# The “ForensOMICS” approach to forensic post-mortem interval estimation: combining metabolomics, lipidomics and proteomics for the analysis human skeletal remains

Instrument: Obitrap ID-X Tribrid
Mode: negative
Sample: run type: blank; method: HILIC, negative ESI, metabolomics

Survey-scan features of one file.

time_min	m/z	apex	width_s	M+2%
11.28	339.796	9.8e3	1	-
11.28	379.843	9.8e3	1	-
11.28	315.938	8.6e3	2	-
11.28	397.226	8.5e3	2	-
11.28	342.798	8.5e3	2	-
11.28	325.184	5.8e4	2	-
11.28	237.953	4.8e4	3	-
11.28	265.148	4.7e4	2	-
11.28	112.937	4.3e4	3	-
11.28	433.095	3.5e4	2	-
11.28	200.986	2.8e4	2	-
11.28	414.887	2.6e4	2	-
11.28	398.805	2.5e4	2	-
11.28	309.174	2.4e4	2	-
11.28	408.888	1.7e4	2	-
11.28	396.804	1.7e4	2	-
11.28	394.804	1.6e4	1	-
11.28	362.058	1.6e4	2	-
11.28	310.855	1.6e4	2	-
11.28	338.795	1.5e4	2	-
11.28	273.891	1.4e4	2	-
11.28	392.806	1.3e4	2	-
11.28	199.007	1.2e4	2	-
11.28	306.857	1.2e4	2	-
11.28	353.200	1.2e4	2	-
11.28	205.035	1.1e4	3	-
11.28	454.934	1.1e4	2	-
11.28	416.889	1.1e4	2	-
11.28	135.945	1.1e4	2	-
11.28	410.887	1.1e4	2	-
11.28	339.200	1.1e4	3	-
11.28	251.020	1.0e4	2	-
11.28	453.935	1.0e4	2	-
11.28	267.018	1.0e4	2	-
11.28	400.806	9.5e3	2	-
11.28	366.097	9.0e3	2	-
11.28	308.855	8.9e3	2	-
11.28	297.153	8.9e3	3	-
11.28	138.971	8.8e3	2	-
11.28	455.935	8.7e3	2	-
11.28	215.056	8.1e3	5	-
11.28	204.051	8.1e3	2	-
11.28	549.297	8.0e3	1	-
11.28	357.939	7.2e3	10	-
11.29	222.910	4.4e4	2	-
11.29	242.850	3.5e4	2	-
11.29	460.095	2.5e4	2	-
11.29	312.856	2.4e4	2	-
11.29	216.854	2.0e4	2	-
11.29	294.993	1.9e4	2	-
11.29	411.887	1.9e4	2	-
11.29	354.902	1.8e4	2	-
11.29	456.934	1.7e4	2	-
11.29	395.805	1.5e4	2	-
11.29	340.926	1.5e4	2	-
11.29	309.856	1.4e4	2	-
11.29	238.850	1.3e4	2	-
11.29	413.888	1.3e4	2	-
11.29	180.900	1.3e4	2	-
11.29	381.016	1.2e4	1	-
11.29	174.041	1.2e4	3	-
11.29	311.856	1.1e4	2	-
11.29	393.053	1.1e4	2	-
11.29	402.804	1.1e4	2	-
11.29	351.903	1.1e4	1	-
11.29	404.069	1.0e4	2	-
11.29	152.986	9.2e3	3	-
11.29	262.869	9.2e3	2	-
11.29	350.900	8.9e3	3	-
11.29	312.972	5.5e4	3	20
11.29	220.046	3.9e4	2	-
11.29	380.823	3.8e4	2	-
11.29	234.995	3.0e4	2	-
11.29	240.849	2.5e4	2	-
11.29	220.953	2.5e4	2	-
11.29	238.950	2.1e4	3	-
11.29	181.938	2.0e4	4	-
11.29	338.968	2.0e4	2	-
11.29	500.772	1.9e4	2	-
11.29	239.851	1.8e4	2	-
11.29	242.981	1.7e4	2	-
11.29	244.852	1.3e4	2	-
11.29	294.831	1.3e4	2	-
11.29	333.031	1.0e4	2	-
11.29	258.877	9.5e3	2	-
11.29	407.068	9.0e3	2	-
11.29	355.019	7.9e3	4	-
11.29	189.041	7.3e3	3	-
11.30	319.828	6.1e4	2	-
11.30	576.758	5.9e4	2	-
11.30	316.827	5.8e4	2	-
11.30	322.830	5.6e4	3	-
11.30	118.993	5.1e4	9	-
11.30	300.888	4.1e4	2	-
11.30	598.740	4.0e4	1	-
11.30	478.790	4.0e4	2	-
11.30	246.987	3.6e4	4	-
11.30	173.407	3.5e4	1	-
11.30	218.944	3.1e4	2	-
11.30	114.936	2.9e4	61	-
11.30	284.897	2.6e4	3	-
11.30	272.921	2.4e4	2	-
11.30	352.833	1.9e4	2	-
11.30	696.708	1.7e4	2	-
11.30	241.851	1.7e4	2	-
11.30	271.925	1.6e4	3	-
11.30	179.883	1.5e4	3	-
11.30	168.981	1.3e4	3	-
11.30	301.887	1.2e4	2	-
11.30	374.815	1.1e4	1	-
11.30	240.887	1.1e4	1	-
11.30	282.962	1.1e4	2	-
11.30	453.173	8.8e3	2	-
11.30	162.978	8.7e3	2	-
11.30	306.879	8.2e3	1	-
11.30	209.067	8.0e3	18	-
11.30	114.056	8.0e3	2	-
11.30	300.262	7.6e3	3	-
11.30	166.943	7.4e3	3	-
11.30	134.895	3.5e4	7	-
11.30	492.880	3.4e4	2	-
11.30	612.829	2.6e4	2	-
11.30	197.885	2.4e4	9	-
11.30	732.779	1.8e4	1	-
11.30	458.804	1.4e4	3	-
11.30	182.997	1.1e4	2	-
11.30	321.826	1.0e4	2	-
11.31	590.848	2.7e4	2	-
11.31	674.726	1.5e4	1	-
11.31	578.754	1.4e4	2	-
11.31	556.772	1.3e4	3	-
11.31	156.927	1.3e4	3	-
11.31	504.133	1.3e4	3	-
11.31	528.951	8.2e3	3	-
11.31	472.893	7.8e3	3	-
11.31	554.776	3.9e4	3	-
11.31	253.914	3.6e4	3	-
11.31	534.789	1.3e4	4	-
11.31	198.974	9.4e3	9	-
11.32	173.409	1.2e4	4	-
11.32	450.800	9.9e3	3	-
11.32	390.950	8.9e3	4	-
11.32	169.877	8.0e3	8	-
11.32	436.822	2.5e4	8	-
11.32	272.905	1.1e4	5	-
11.32	330.851	1.1e4	7	-
11.33	218.914	8.8e3	10	-
11.33	630.762	7.6e3	6	-
11.33	194.947	7.5e3	5	-
11.33	414.840	2.8e4	6	-
11.33	505.856	1.7e4	4	-
11.33	260.839	1.4e4	6	-
11.33	620.851	1.2e4	4	-
11.33	855.794	1.2e4	3	-
11.33	407.889	1.1e4	4	-
11.33	390.861	1.1e4	5	-
11.33	316.881	7.3e3	7	-
11.34	194.917	4.9e4	6	-
11.34	217.909	1.0e4	8	-
11.34	735.845	9.6e3	3	-
11.34	176.917	6.7e4	6	-
11.34	987.813	1.0e4	3	-
11.34	261.835	9.5e3	7	-
11.34	428.818	8.2e3	6	-
11.35	294.890	1.6e4	5	-
11.35	740.800	1.1e4	4	-
11.35	872.820	1.0e4	3	-
11.35	850.838	9.1e3	3	-
11.35	255.894	8.9e3	6	-
11.36	236.884	2.7e4	6	-
11.36	198.919	1.4e4	7	-
11.36	477.202	7.4e3	5	-
11.36	625.806	1.5e4	5	-
11.36	232.883	1.5e4	9	-
11.36	374.843	1.2e4	6	-
11.36	198.927	1.1e4	7	-
11.36	315.876	9.8e3	7	-
11.36	239.129	7.4e3	9	-
11.37	194.160	1.7e4	5	-
11.37	195.699	1.6e4	5	-
11.37	256.890	1.5e4	6	-
11.37	448.915	1.0e4	5	-
11.37	178.913	7.8e3	4	-
11.37	435.920	1.6e4	6	-
11.37	568.865	1.5e4	7	-
11.37	555.870	9.9e3	7	-
11.38	212.971	1.8e4	4	-
11.38	332.888	8.0e3	5	-
11.38	330.892	4.4e4	8	-
11.38	173.009	3.5e4	6	-
11.38	264.999	8.5e3	3	-
11.39	218.905	4.9e4	9	-
11.39	316.872	4.6e4	7	-
11.39	276.842	2.1e4	6	-
11.39	114.936	1.8e4	2	-
11.39	312.881	1.1e4	6	-
11.39	408.870	7.2e3	7	-
11.39	116.929	5.4e4	2	-
11.39	532.794	4.1e4	7	-
11.40	470.897	2.5e4	8	-
11.40	274.863	9.0e3	4	-
11.40	688.815	7.4e3	4	-
11.40	276.951	1.6e4	9	-
11.40	238.987	1.6e4	4	-
11.40	652.744	1.1e4	7	-
11.40	577.851	8.1e3	4	-
11.41	254.911	4.0e4	6	-
11.41	294.962	3.3e4	5	-
11.41	492.880	3.3e4	4	-
11.41	710.797	7.8e3	3	-
11.41	472.782	1.2e4	3	-
11.42	458.804	1.8e4	3	-
11.42	578.755	1.1e4	2	-
11.42	415.085	7.6e3	2	-
11.42	317.828	6.0e4	4	-
11.42	358.841	5.9e4	3	-
11.42	314.829	5.3e4	4	-
11.42	576.758	5.1e4	3	-
11.42	317.956	4.2e4	3	-
11.42	319.828	3.4e4	4	-
11.42	612.829	2.8e4	3	-
11.42	239.023	2.1e4	3	-
11.42	282.962	1.9e4	3	-
11.42	320.958	1.7e4	3	-
11.42	156.927	1.5e4	4	-
11.42	696.708	1.4e4	3	-
11.42	732.779	1.3e4	2	-
11.42	200.020	9.9e3	3	-
11.42	338.864	9.0e3	3	-
11.42	718.690	8.6e3	2	-
11.42	279.233	7.6e3	25	-
11.43	318.827	5.6e4	4	-
11.43	322.830	3.7e4	4	-
11.43	218.944	3.0e4	4	-
11.43	598.740	2.3e4	3	-
11.43	337.040	1.5e4	3	-
11.43	236.852	1.3e4	3	-
11.43	321.826	8.8e3	4	-
11.43	314.968	8.5e3	5	-
11.43	478.790	4.0e4	3	-
11.43	271.925	2.4e4	4	-
11.43	294.831	1.9e4	3	-
11.43	500.772	1.7e4	2	-
11.43	240.849	1.7e4	3	-
11.43	258.877	8.2e3	2	-
11.43	285.011	7.4e3	3	-
11.43	458.936	7.2e3	3	-
11.44	294.993	3.1e4	3	-
11.44	300.888	3.0e4	3	-
11.44	284.897	2.9e4	4	-
11.44	244.976	2.8e4	4	-
11.44	338.969	2.0e4	3	-
11.44	354.902	1.5e4	3	-
11.44	242.981	1.5e4	3	-
11.44	301.887	9.5e3	2	-
11.44	227.003	7.2e3	5	-
11.44	358.874	6.2e4	3	-
11.44	361.875	5.7e4	3	-
11.44	220.046	5.4e4	5	-
11.44	433.095	4.9e4	4	-
11.44	380.823	4.5e4	3	-
11.44	222.910	3.9e4	3	-
11.44	316.827	3.6e4	4	-
11.44	242.850	3.2e4	3	-
11.44	272.921	2.7e4	4	-
11.44	504.133	2.1e4	4	-
11.44	408.889	1.9e4	3	-
11.44	309.856	1.8e4	3	-
11.44	411.888	1.7e4	4	-
11.44	393.053	1.6e4	3	-
11.44	362.058	1.6e4	3	-
11.44	196.895	1.6e4	3	-
11.44	239.851	1.5e4	3	-
11.44	450.935	1.5e4	2	-
11.44	456.934	1.4e4	5	-
11.44	310.855	1.4e4	4	-
11.44	351.903	1.4e4	2	-
11.44	302.019	1.4e4	3	-
11.44	180.900	1.3e4	3	-
11.44	402.804	1.2e4	4	-
11.44	309.049	1.1e4	3	-
11.44	407.069	1.1e4	3	-
11.44	410.887	1.1e4	3	-
11.44	382.818	1.1e4	2	-
11.44	140.035	9.6e3	3	-
11.44	531.133	8.9e3	2	-
11.44	358.937	8.3e3	3	-
11.45	348.903	4.1e4	6	18
11.45	414.887	3.4e4	3	-
11.45	460.095	3.3e4	3	-
11.45	234.995	2.7e4	3	-
11.45	220.953	2.4e4	3	-
11.45	398.805	2.4e4	2	-
11.45	173.409	2.1e4	1	-
11.45	312.855	2.1e4	3	-
11.45	340.927	2.0e4	3	-
11.45	366.098	1.7e4	3	-
11.45	381.016	1.7e4	3	-
11.45	352.901	1.6e4	3	-
11.45	413.888	1.6e4	3	-
11.45	199.007	1.4e4	4	-
11.45	392.806	1.3e4	3	-
11.45	333.032	1.3e4	3	-
11.45	339.087	1.3e4	2	-
11.45	549.297	1.2e4	2	-
11.45	276.847	1.2e4	2	-
11.45	455.935	1.1e4	3	-
11.45	355.019	1.1e4	6	-
11.45	356.906	1.0e4	2	-
11.45	308.855	9.3e3	3	-
11.45	244.852	9.3e3	3	-
11.45	416.946	8.9e3	1	-
11.45	236.946	8.8e3	2	-
11.45	382.974	8.3e3	2	-
11.45	337.796	8.3e3	3	-
11.45	162.979	8.1e3	3	-
11.45	337.027	7.7e3	3	-
11.45	353.902	7.6e3	3	-
11.45	213.964	7.2e3	3	-
11.45	412.887	2.0e4	3	-
11.45	416.889	1.3e4	3	-
11.45	306.857	1.2e4	3	-
11.45	389.058	9.7e3	4	-
11.45	452.934	7.4e3	2	-
11.45	394.804	9.6e3	1	-
11.45	397.805	8.2e3	5	-
